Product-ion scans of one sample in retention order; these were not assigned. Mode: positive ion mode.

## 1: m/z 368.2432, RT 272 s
60.045, 19
81.070, 28
86.096, 21
109.065, 24
125.096, 24
128.107, 29
268.153, 19
308.223, 21
350.232, 25
368.246, 100

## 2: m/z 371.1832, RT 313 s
67.055, 7
79.055, 10
81.070, 13
93.070, 8
95.086, 7
145.101, 7
245.115, 8
353.171, 8
353.210, 13
371.182, 100

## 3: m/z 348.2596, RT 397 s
67.055, 4
81.070, 5
95.085, 7
102.091, 3
107.085, 4
109.101, 4
133.100, 4
306.249, 5
330.248, 5
348.259, 100

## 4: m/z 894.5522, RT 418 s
68.943, 6
148.004, 100
173.829, 6
364.947, 7
367.789, 6
377.244, 15
502.259, 54
563.474, 7
778.507, 6

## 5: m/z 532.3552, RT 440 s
57.070, 15
161.169, 6
263.048, 15
294.805, 6
319.109, 34
358.725, 8
375.172, 100
431.236, 36
467.852, 6
487.296, 22

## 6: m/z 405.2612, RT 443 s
67.055, 11
81.070, 13
91.055, 8
93.070, 9
107.086, 13
109.102, 8
121.101, 11
177.127, 11
301.006, 7
405.256, 100

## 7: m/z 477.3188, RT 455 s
79.055, 49
80.948, 100
81.070, 87
83.086, 49
93.070, 31
95.085, 36
111.081, 31
167.071, 53
216.177, 32
401.262, 41

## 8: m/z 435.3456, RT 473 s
57.070, 11
67.055, 9
71.049, 8
81.070, 12
83.086, 7
95.086, 14
107.086, 9
109.101, 9
121.101, 9
435.352, 100

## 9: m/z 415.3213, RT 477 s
81.070, 23
107.086, 16
109.101, 19
119.086, 100
183.117, 15
289.216, 38
337.289, 14
379.299, 54
397.309, 34
415.325, 56

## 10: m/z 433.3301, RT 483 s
57.034, 47
57.071, 71
67.055, 51
69.070, 74
71.086, 55
79.054, 67
81.070, 100
95.086, 49
107.049, 52
109.101, 83

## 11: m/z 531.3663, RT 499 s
83.086, 7
95.086, 11
109.065, 6
119.086, 12
133.102, 6
137.000, 10
144.031, 5
155.011, 9
205.041, 6
531.362, 100

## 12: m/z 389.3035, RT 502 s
67.055, 7
69.070, 8
81.070, 12
93.070, 7
95.086, 12
109.101, 8
121.101, 6
135.117, 7
305.286, 6
389.302, 100

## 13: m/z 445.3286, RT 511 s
95.085, 11
109.101, 6
177.091, 12
341.051, 5
391.999, 5
445.333, 100

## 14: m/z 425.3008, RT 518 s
57.070, 5
67.055, 12
81.070, 7
83.085, 6
85.065, 5
95.086, 13
109.101, 6
121.100, 5
127.111, 5
425.299, 100

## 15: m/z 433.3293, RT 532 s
67.054, 5
81.070, 8
89.928, 6
95.049, 6
95.086, 13
123.080, 11
363.676, 6
433.326, 100

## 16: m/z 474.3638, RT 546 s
57.070, 8
249.068, 21
250.071, 16
305.129, 30
306.134, 42
361.193, 36
362.196, 100
417.254, 4
418.260, 31
474.366, 68

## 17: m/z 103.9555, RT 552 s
58.066, 13
60.081, 9
62.930, 100
103.955, 2

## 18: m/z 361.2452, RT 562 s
57.070, 14
59.892, 6
63.936, 5
104.968, 16
122.979, 11
361.244, 100

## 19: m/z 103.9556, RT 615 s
53.173, 5
62.929, 100
98.892, 5

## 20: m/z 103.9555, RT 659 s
60.081, 4
62.929, 100
88.999, 2

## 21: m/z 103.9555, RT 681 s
60.081, 4
62.929, 100

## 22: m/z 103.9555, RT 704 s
60.081, 3
62.929, 100

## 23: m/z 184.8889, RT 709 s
184.112, 20
184.132, 5
184.889, 100
185.115, 12
185.164, 5

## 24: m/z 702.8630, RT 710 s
90.977, 52
158.964, 56
226.952, 100
294.939, 7
362.926, 13
464.113, 2
522.465, 3

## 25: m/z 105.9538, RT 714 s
60.987, 7
64.928, 100
78.997, 13
97.008, 82
99.003, 7

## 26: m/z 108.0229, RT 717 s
51.941, 3
67.935, 41
68.943, 5
70.942, 6
76.002, 4
85.007, 100
86.006, 17
88.952, 3
94.012, 15

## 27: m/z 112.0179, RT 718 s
70.942, 100
71.941, 6
79.997, 2
88.004, 12
88.952, 56
89.002, 98
97.010, 6
98.007, 47
106.963, 14

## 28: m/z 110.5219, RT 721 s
72.937, 5
77.999, 18
87.004, 100
88.004, 13
90.948, 4
96.009, 5
97.009, 4

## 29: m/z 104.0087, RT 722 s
58.066, 4
60.987, 7
62.929, 43
78.997, 18
97.008, 100
99.003, 7

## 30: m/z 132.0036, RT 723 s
62.929, 39
72.937, 100
88.004, 44
90.903, 36
90.948, 63
97.009, 30
99.003, 44
113.964, 65
121.966, 36
122.019, 86

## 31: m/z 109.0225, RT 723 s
67.935, 100
68.943, 5
72.937, 12
77.001, 7
77.999, 9
85.946, 5
86.006, 57
87.004, 78
90.948, 9
96.009, 8

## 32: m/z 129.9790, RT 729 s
70.942, 5
77.999, 11
84.081, 4
86.007, 4
87.004, 100
88.953, 11
96.009, 11
97.008, 15
111.968, 5
113.964, 26

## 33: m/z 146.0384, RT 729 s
64.928, 13
97.008, 18
118.967, 19
121.966, 31
122.019, 100
122.971, 17
123.023, 77
123.965, 80
124.015, 53
142.026, 9

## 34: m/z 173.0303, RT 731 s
90.903, 6
99.003, 11
122.019, 57
128.143, 3
131.930, 4
131.974, 5
132.004, 15
148.977, 3
149.940, 16
150.014, 100

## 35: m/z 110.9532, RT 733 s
51.941, 7
67.935, 6
69.934, 16
70.942, 19
77.999, 8
87.004, 61
88.004, 100
88.953, 9
96.009, 5
97.010, 55

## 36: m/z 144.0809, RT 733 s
62.930, 5
84.960, 28
97.008, 7
102.970, 6
103.956, 4
116.972, 5
120.981, 3
121.966, 38
122.019, 100
144.081, 9

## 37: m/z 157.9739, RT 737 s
78.997, 6
97.008, 38
106.992, 39
111.968, 3
112.112, 6
115.964, 2
125.003, 100
148.018, 4

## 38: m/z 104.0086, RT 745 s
58.066, 12
60.987, 6
62.929, 8
78.997, 16
97.008, 100
99.003, 8

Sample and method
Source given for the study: environmental samples
MS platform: Q Exactive
Study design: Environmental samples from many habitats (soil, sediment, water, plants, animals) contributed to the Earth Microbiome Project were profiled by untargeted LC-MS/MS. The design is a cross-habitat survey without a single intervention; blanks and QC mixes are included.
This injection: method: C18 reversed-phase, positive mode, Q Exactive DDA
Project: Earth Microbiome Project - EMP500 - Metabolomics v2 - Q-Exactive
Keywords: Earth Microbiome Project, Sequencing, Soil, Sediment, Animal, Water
